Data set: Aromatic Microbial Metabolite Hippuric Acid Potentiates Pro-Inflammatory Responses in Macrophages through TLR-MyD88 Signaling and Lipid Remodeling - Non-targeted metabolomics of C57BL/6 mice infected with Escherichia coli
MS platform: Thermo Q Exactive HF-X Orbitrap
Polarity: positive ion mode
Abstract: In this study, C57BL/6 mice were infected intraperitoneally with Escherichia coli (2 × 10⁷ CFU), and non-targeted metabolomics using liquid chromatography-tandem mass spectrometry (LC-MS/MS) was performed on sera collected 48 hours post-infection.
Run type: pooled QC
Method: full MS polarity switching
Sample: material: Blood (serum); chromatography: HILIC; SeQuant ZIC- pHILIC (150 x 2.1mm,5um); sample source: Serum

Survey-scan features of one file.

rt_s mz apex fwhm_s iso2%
397 61.0110 4.5e5 8 -
397 105.0566 3.9e5 17 -
397 107.0859 2.9e5 38 -
398 496.3408 1.9e6 5 -
398 520.3409 1.1e6 8 -
398 524.3725 7.1e5 8 -
398 659.3373 5.1e5 8 -
398 174.1242 3.4e5 12 -
398 150.0479 3.1e5 18 -
399 151.0969 5.9e6 45 -
399 212.0907 1.6e6 8 -
399 222.1259 8.1e5 18 -
399 150.0735 6.2e5 15 -
399 150.0691 5.0e5 7 -
399 156.0696 4.9e5 12 -
399 150.0663 3.0e5 18 -
400 83.0606 1.1e6 44 -
400 316.1761 5.5e5 12 -
400 156.0764 5.2e5 14 -
400 140.1438 4.4e5 29 -
400 162.1129 4.3e5 17 -
400 106.0490 4.1e5 20 -
400 262.1443 2.8e5 61 -
401 102.0553 2.2e6 18 -
401 224.1134 1.3e6 15 -
401 87.0266 1.1e6 16 -
401 286.1150 6.0e5 16 -
401 388.1908 4.6e5 15 -
401 280.2640 2.9e5 38 -
401 333.1695 2.7e5 44 -
402 158.0684 2.4e6 18 -
402 155.0692 2.1e6 18 -
402 130.0615 1.1e6 15 -
402 177.0551 9.4e5 155 -
402 107.0657 5.3e5 17 -
402 133.0345 4.6e5 6 -
404 109.0637 2.2e6 17 -
404 315.1590 1.4e6 55 -
404 361.1467 1.0e6 17 -
404 150.0641 6.2e5 14 -
404 150.0435 6.2e5 9 -
404 199.1698 6.0e5 77 -
404 157.0720 4.1e5 19 -
404 155.0755 3.8e5 17 -
404 150.0496 3.6e5 12 -
405 141.1138 6.0e6 8 -
405 195.1233 4.1e6 73 -
405 119.0165 1.9e6 23 -
405 150.0627 1.6e6 7 -
405 56.0499 6.4e5 18 -
405 144.0659 6.2e5 62 -
405 140.0447 2.9e5 18 -
405 367.1607 2.9e5 17 -
405 134.0316 2.7e5 14 -
406 114.0918 4.9e6 8 -
406 88.0760 3.8e6 7 -
406 212.0906 1.7e6 5 -
406 201.0528 1.2e6 20 -
407 139.0506 4.2e6 15 -
407 188.0711 3.3e6 3 -
407 59.0607 2.7e6 83 -
407 111.0669 6.1e5 54 -
407 150.0445 4.8e5 17 -
408 244.0933 6.3e6 5 -
408 496.3406 2.5e6 5 -
408 520.3408 1.4e6 6 -
408 524.3721 9.4e5 7 -
408 173.0926 8.6e5 23 -
409 88.0760 3.9e6 43 -
409 212.0907 1.2e6 12 -
409 126.0553 4.3e5 33 -
409 316.1625 2.7e5 28 -
410 175.0718 5.3e6 9 -
410 188.1286 1.7e6 15 -
411 149.0238 6.9e6 6 -
411 136.0431 9.1e5 24 -
411 105.0680 6.6e5 15 -
411 104.0805 4.1e5 7 -
411 104.0643 2.9e5 11 -
413 58.0655 1.6e6 18 -
413 191.1113 6.9e5 33 -
413 98.9845 6.6e5 25 -
413 256.1661 4.4e5 29 -
414 487.1792 1.6e6 9 -
414 455.1814 1.2e6 12 -
414 222.0978 1.1e6 45 -
414 193.1341 6.6e5 87 -
414 266.0753 4.8e5 8 -
414 232.1184 4.3e5 7 -
414 172.0374 4.1e5 18 -
414 301.1511 2.7e5 7 -
415 496.3406 2.5e6 10 -
415 158.0452 2.3e6 12 -
415 520.3408 1.6e6 11 -
415 348.0670 4.1e5 11 -
415 143.0732 3.9e5 6 -
415 283.1269 3.4e5 8 -
416 204.0873 2.3e6 38 -
416 155.0108 1.5e6 19 -
416 205.0918 1.1e6 7 -
416 88.0396 4.6e5 15 -
416 190.0828 4.5e5 10 -
416 448.1836 3.7e5 10 -
416 104.0772 3.0e5 21 -
416 113.0479 2.7e5 15 -
417 188.0649 7.3e5 4 -
417 714.4697 4.0e5 9 -
417 131.0455 3.3e5 10 -
417 245.1615 2.6e5 30 -
417 445.1207 2.6e5 19 -
418 204.1349 6.0e6 17 -
418 267.0593 1.0e6 12 -
418 304.1760 4.8e5 10 -
418 244.1185 4.8e5 43 -
418 181.0864 4.4e5 10 -
418 163.0758 3.8e5 39 -
418 212.0781 3.6e5 15 -
418 216.1237 2.6e5 10 -
419 245.0774 3.0e6 13 -
419 416.1856 1.8e6 15 -
419 308.1610 8.8e5 17 -
419 186.0767 8.1e5 36 -
419 130.0655 8.0e5 7 -
419 143.0733 7.6e5 8 -
419 497.1347 5.6e5 10 -
419 522.3564 5.3e5 29 -
419 160.0762 5.2e5 15 -
419 338.3422 4.5e5 72 -
419 174.1605 4.5e5 16 -
419 332.1710 4.2e5 9 -
419 212.1136 3.7e5 30 -
419 155.0707 2.9e5 17 -
419 188.0860 2.8e5 13 -
419 89.0793 2.7e5 26 -
419 426.1878 2.6e5 16 -
420 159.0921 5.4e6 8 -
420 118.0655 4.5e6 8 -
420 205.0932 1.5e6 11 -
420 189.0682 5.7e5 12 -
420 117.0576 5.0e5 10 -
420 155.0455 4.9e5 13 -
420 300.1084 3.6e5 10 -
420 205.1069 3.3e5 17 -
420 179.0456 3.0e5 10 -
422 205.0921 1.8e6 13 -
422 212.0895 1.8e6 17 -
422 188.0659 1.3e6 10 -
422 177.0875 4.5e5 10 -
422 246.1243 2.7e5 8 -
423 295.1294 6.4e6 8 -
423 133.0612 6.1e6 7 -
423 144.0812 5.7e6 13 -
423 115.0505 2.7e6 6 -
423 59.0607 2.5e6 10 -
423 170.0605 2.3e6 12 -
423 51.2737 2.0e6 15 -
423 206.0952 1.3e6 13 -
423 115.0545 4.3e5 10 -
424 159.0921 5.9e6 7 -
424 114.0917 5.2e6 34 -
424 132.0812 4.3e6 13 -
424 51.2741 1.5e6 15 -
424 130.0655 1.1e6 9 -
424 209.0562 8.6e5 12 -
424 142.0656 7.5e5 11 -
424 104.0739 6.3e5 18 -
424 431.1698 4.5e5 12 -
424 238.0748 3.6e5 13 -
424 283.0750 3.6e5 10 -
424 235.0929 3.1e5 11 -
424 169.1227 2.8e5 72 -
425 127.0506 4.1e6 8 -
425 72.0810 3.8e6 4 -
425 249.0616 9.3e5 16 -
425 243.0536 8.5e5 19 -
425 182.0486 3.0e5 11 -
426 212.0902 1.8e6 29 -
426 212.1198 5.1e5 10 -
426 95.0858 4.2e5 25 -
426 205.1218 4.0e5 9 -
426 192.0507 2.8e5 11 -
427 212.1031 1.2e6 21 -
427 176.1286 9.6e5 15 -
427 113.0600 2.9e5 21 -
427 81.0450 2.7e5 12 -
428 496.3404 2.8e6 6 -
428 520.3407 1.8e6 6 -
428 223.0970 9.7e5 80 -
428 524.3719 9.6e5 7 -
428 147.0768 6.5e5 9 -
428 74.0239 4.8e5 12 -
428 212.1066 3.4e5 29 -
428 212.0723 3.4e5 10 -
428 217.1551 3.3e5 13 -
429 143.0819 9.3e5 12 -
429 212.1217 3.7e5 7 -
429 196.0641 2.6e5 13 -
431 116.0709 3.4e6 4 -
431 196.0973 5.2e5 9 -
431 152.0571 3.8e5 12 -
